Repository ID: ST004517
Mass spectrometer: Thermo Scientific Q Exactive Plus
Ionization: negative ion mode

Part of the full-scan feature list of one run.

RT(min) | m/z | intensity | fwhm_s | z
0.83 | 723.220 | 9.6e5 | 5 | -
0.83 | 371.120 | 9.3e5 | 4 | -
0.83 | 369.104 | 9.2e5 | 5 | -
0.83 | 281.088 | 8.7e5 | 5 | -
0.83 | 355.088 | 8.2e5 | 6 | -
0.83 | 331.080 | 7.7e5 | 3 | -
0.83 | 261.073 | 6.9e5 | 5 | -
0.83 | 359.075 | 6.7e5 | 4 | -
0.83 | 323.062 | 6.0e5 | 4 | -
0.83 | 485.151 | 5.8e5 | 3 | -
0.83 | 329.109 | 5.7e5 | 7 | -
0.83 | 299.099 | 5.0e5 | 5 | -
0.83 | 253.093 | 4.9e5 | 4 | -
0.83 | 855.313 | 4.9e5 | 5 | -
0.83 | 395.131 | 4.7e5 | 5 | -
0.83 | 305.136 | 4.6e5 | 5 | -
0.83 | 379.136 | 4.3e5 | 4 | -
0.83 | 409.147 | 4.2e5 | 4 | -
0.83 | 977.312 | 3.8e5 | 4 | -
0.83 | 287.054 | 3.1e5 | 5 | -
0.83 | 503.162 | 2.9e5 | 5 | -
0.83 | 333.078 | 2.8e5 | 5 | -
0.83 | 229.048 | 2.6e5 | 7 | -
0.83 | 385.099 | 2.6e5 | 4 | -
0.84 | 219.051 | 9.7e5 | 5 | -
0.84 | 114.056 | 9.3e5 | 4 | -
0.84 | 339.094 | 9.3e5 | 5 | -
0.84 | 418.147 | 9.2e5 | 2 | -
0.84 | 349.162 | 9.0e5 | 4 | -
0.84 | 353.073 | 8.9e5 | 3 | -
0.84 | 365.120 | 8.7e5 | 4 | -
0.84 | 335.146 | 7.8e5 | 4 | -
0.84 | 355.125 | 7.7e5 | 3 | -
0.84 | 323.099 | 7.6e5 | 4 | -
0.84 | 493.179 | 7.4e5 | 2 | -
0.84 | 199.038 | 7.1e5 | 6 | -
0.84 | 200.057 | 6.8e5 | 9 | -
0.84 | 234.062 | 6.5e5 | 4 | -
0.84 | 204.052 | 6.4e5 | 6 | -
0.84 | 429.125 | 6.3e5 | 3 | -
0.84 | 174.077 | 6.2e5 | 8 | -
0.84 | 228.099 | 6.2e5 | 3 | -
0.84 | 190.036 | 6.2e5 | 3 | -
0.84 | 337.078 | 6.1e5 | 5 | -
0.84 | 187.036 | 6.1e5 | 2 | -
0.84 | 187.109 | 5.8e5 | 4 | -
0.84 | 275.125 | 5.6e5 | 5 | -
0.84 | 291.084 | 5.6e5 | 5 | -
0.84 | 516.157 | 5.6e5 | 5 | -
0.84 | 307.068 | 5.5e5 | 4 | -
0.84 | 295.104 | 5.4e5 | 4 | -
0.84 | 233.067 | 5.4e5 | 3 | -
0.84 | 411.107 | 5.3e5 | 2 | -
0.84 | 249.062 | 5.2e5 | 4 | -
0.84 | 279.072 | 5.0e5 | 2 | -
0.84 | 185.057 | 4.9e5 | 8 | -
0.84 | 139.051 | 4.9e5 | 2 | -
0.84 | 85.029 | 4.8e5 | 10 | -
0.84 | 382.136 | 4.4e5 | 5 | -
0.84 | 235.082 | 4.2e5 | 5 | -
0.84 | 223.082 | 4.2e5 | 5 | -
0.84 | 248.078 | 4.1e5 | 6 | -
0.84 | 265.057 | 3.9e5 | 5 | -
0.84 | 987.343 | 3.8e5 | 4 | -
0.84 | 367.125 | 3.7e5 | 3 | -
0.84 | 349.125 | 3.7e5 | 7 | -
0.84 | 283.104 | 3.5e5 | 8 | -
0.84 | 216.088 | 3.5e5 | 4 | -
0.84 | 325.115 | 3.5e5 | 3 | -
0.84 | 94.030 | 3.5e5 | 9 | -
0.84 | 293.088 | 3.5e5 | 4 | -
0.84 | 231.063 | 3.3e5 | 6 | -
0.84 | 263.077 | 3.3e5 | 5 | -
0.84 | 457.120 | 3.3e5 | 5 | -
0.84 | 173.009 | 3.3e5 | 5 | -
0.84 | 333.131 | 3.2e5 | 3 | -
0.84 | 242.079 | 3.2e5 | 6 | -
0.84 | 442.157 | 3.1e5 | 5 | -
0.84 | 363.106 | 2.9e5 | 3 | -
0.84 | 413.130 | 2.8e5 | 4 | -
0.84 | 501.146 | 2.8e5 | 2 | -
0.84 | 350.110 | 2.7e5 | 5 | -
0.84 | 396.115 | 2.5e5 | 4 | -
0.84 | 201.052 | 2.5e5 | 5 | -
0.84 | 316.080 | 2.3e5 | 5 | -
0.84 | 517.141 | 2.3e5 | 5 | -
0.84 | 293.053 | 2.2e5 | 4 | -
0.84 | 431.141 | 1.8e5 | 3 | -
0.85 | 227.067 | 9.5e5 | 4 | -
0.85 | 303.050 | 7.4e5 | 5 | -
0.85 | 276.073 | 7.2e5 | 3 | -
0.85 | 230.067 | 6.7e5 | 3 | -
0.85 | 205.072 | 6.0e5 | 6 | -
0.85 | 923.379 | 5.4e5 | 3 | -
0.85 | 159.030 | 5.3e5 | 6 | -
0.85 | 464.189 | 5.1e5 | 4 | -
0.85 | 232.083 | 4.6e5 | 6 | -
0.85 | 223.028 | 3.9e5 | 5 | -
0.85 | 303.084 | 3.6e5 | 3 | -
0.85 | 229.072 | 3.2e5 | 5 | -
0.85 | 273.109 | 2.5e5 | 4 | -
0.85 | 274.093 | 2.2e5 | 4 | -
0.85 | 399.115 | 1.7e5 | 9 | -
0.87 | 185.046 | 4.9e5 | 5 | -
0.87 | 581.231 | 2.1e5 | 4 | -
0.88 | 206.947 | 1.2e5 | 6 | -
0.89 | 478.205 | 6.7e5 | 5 | -
0.89 | 133.010 | 5.9e5 | 5 | -
0.89 | 310.115 | 5.6e5 | 4 | -
0.89 | 357.076 | 3.6e5 | 5 | -
0.89 | 213.125 | 2.4e5 | 5 | -
0.89 | 441.188 | 2.2e5 | 5 | -
0.91 | 179.002 | 8.9e5 | 3 | -
0.91 | 241.083 | 7.8e5 | 8 | 1
0.91 | 100.040 | 7.2e5 | 5 | -
0.91 | 130.051 | 6.3e5 | 7 | -
0.91 | 277.059 | 5.7e5 | 7 | -
0.91 | 187.025 | 4.8e5 | 5 | -
0.91 | 460.230 | 3.3e5 | 5 | -
0.91 | 224.057 | 2.9e5 | 4 | -
0.91 | 277.119 | 2.6e5 | 6 | -
0.91 | 144.067 | 2.4e5 | 12 | -
0.91 | 194.049 | 2.4e5 | 6 | -
0.91 | 253.131 | 2.3e5 | 7 | -
0.91 | 279.057 | 2.1e5 | 5 | -
0.91 | 288.073 | 1.8e5 | 5 | -
0.91 | 375.105 | 1.7e5 | 7 | -
0.91 | 331.115 | 1.7e5 | 5 | -
0.91 | 245.007 | 1.6e5 | 4 | -
0.91 | 230.013 | 1.5e5 | 5 | -
0.91 | 171.030 | 1.5e5 | 3 | -
0.91 | 271.083 | 1.5e5 | 6 | -
0.92 | 338.110 | 8.5e5 | 6 | -
0.92 | 245.067 | 6.4e5 | 5 | -
0.92 | 361.089 | 5.4e5 | 6 | 1
0.92 | 297.083 | 5.1e5 | 6 | -
0.92 | 211.073 | 4.2e5 | 6 | -
0.92 | 138.020 | 3.9e5 | 9 | -
0.92 | 389.193 | 3.8e5 | 8 | -
0.92 | 494.178 | 3.4e5 | 8 | -
0.92 | 500.163 | 3.3e5 | 6 | -
0.92 | 262.039 | 3.1e5 | 7 | -
0.92 | 186.077 | 2.8e5 | 5 | -
0.92 | 336.094 | 1.8e5 | 5 | -
0.92 | 214.072 | 1.6e5 | 6 | -
0.92 | 157.051 | 1.6e5 | 8 | -
0.92 | 286.055 | 1.3e5 | 5 | -
0.92 | 239.068 | 1.2e5 | 5 | -
0.92 | 310.151 | 1.2e5 | 3 | -
0.92 | 253.120 | 1.2e5 | 8 | -
0.92 | 192.949 | 1.1e5 | 5 | -
0.92 | 531.157 | 9.4e4 | 5 | -
0.92 | 265.083 | 8.7e4 | 7 | -
0.93 | 188.093 | 7.2e5 | 5 | -
0.93 | 288.997 | 5.9e5 | 5 | -
0.93 | 122.025 | 5.2e5 | 10 | -
0.93 | 273.023 | 3.5e5 | 5 | -
0.93 | 359.110 | 3.2e5 | 5 | -
0.93 | 184.062 | 3.1e5 | 8 | -
0.93 | 174.978 | 2.5e5 | 5 | -
0.93 | 270.986 | 2.2e5 | 5 | -
0.93 | 400.111 | 2.1e5 | 5 | -
0.93 | 302.028 | 2.1e5 | 5 | -
0.93 | 200.981 | 1.8e5 | 6 | -
0.93 | 243.052 | 1.6e5 | 6 | -
0.93 | 184.994 | 1.6e5 | 7 | -
0.93 | 304.992 | 1.6e5 | 6 | -
0.93 | 255.013 | 1.5e5 | 4 | -
0.93 | 303.013 | 1.3e5 | 3 | -
0.93 | 663.199 | 1.1e5 | 4 | -
0.93 | 289.018 | 1.1e5 | 6 | -
0.93 | 176.975 | 9.1e4 | 5 | -
0.94 | 190.952 | 2.5e5 | 5 | -
0.94 | 199.061 | 2.2e5 | 6 | -
0.94 | 185.006 | 2.2e5 | 6 | -
0.94 | 389.073 | 1.2e5 | 7 | -
0.96 | 258.146 | 1.1e5 | 8 | -
0.96 | 359.062 | 9.8e4 | 7 | -
0.96 | 201.997 | 9.2e4 | 9 | -
0.97 | 363.177 | 1.9e5 | 9 | -
0.97 | 450.209 | 1.2e5 | 10 | -
0.97 | 160.007 | 1.0e5 | 8 | -
0.97 | 217.971 | 1.0e5 | 9 | -
0.98 | 244.130 | 1.6e5 | 8 | -
0.98 | 153.032 | 1.5e5 | 4 | -
1.00 | 225.088 | 4.8e5 | 8 | 1
1.00 | 179.039 | 1.8e5 | 8 | -
1.01 | 231.135 | 4.0e5 | 8 | -
1.01 | 173.082 | 1.2e5 | 8 | -
1.02 | 187.109 | 7.8e5 | 8 | 1
1.02 | 227.140 | 1.3e5 | 8 | -
1.03 | 207.088 | 9.2e4 | 10 | -
1.04 | 218.104 | 1.8e5 | 8 | -
1.07 | 158.979 | 4.2e5 | 5 | 1
1.07 | 145.098 | 1.2e5 | 10 | -
1.09 | 445.132 | 9.3e4 | 13 | -
1.11 | 146.939 | 1.1e5 | 15 | -
1.11 | 146.966 | 9.0e4 | 9 | -
1.12 | 198.937 | 3.7e5 | 15 | -
1.15 | 190.929 | 1.9e5 | 14 | -
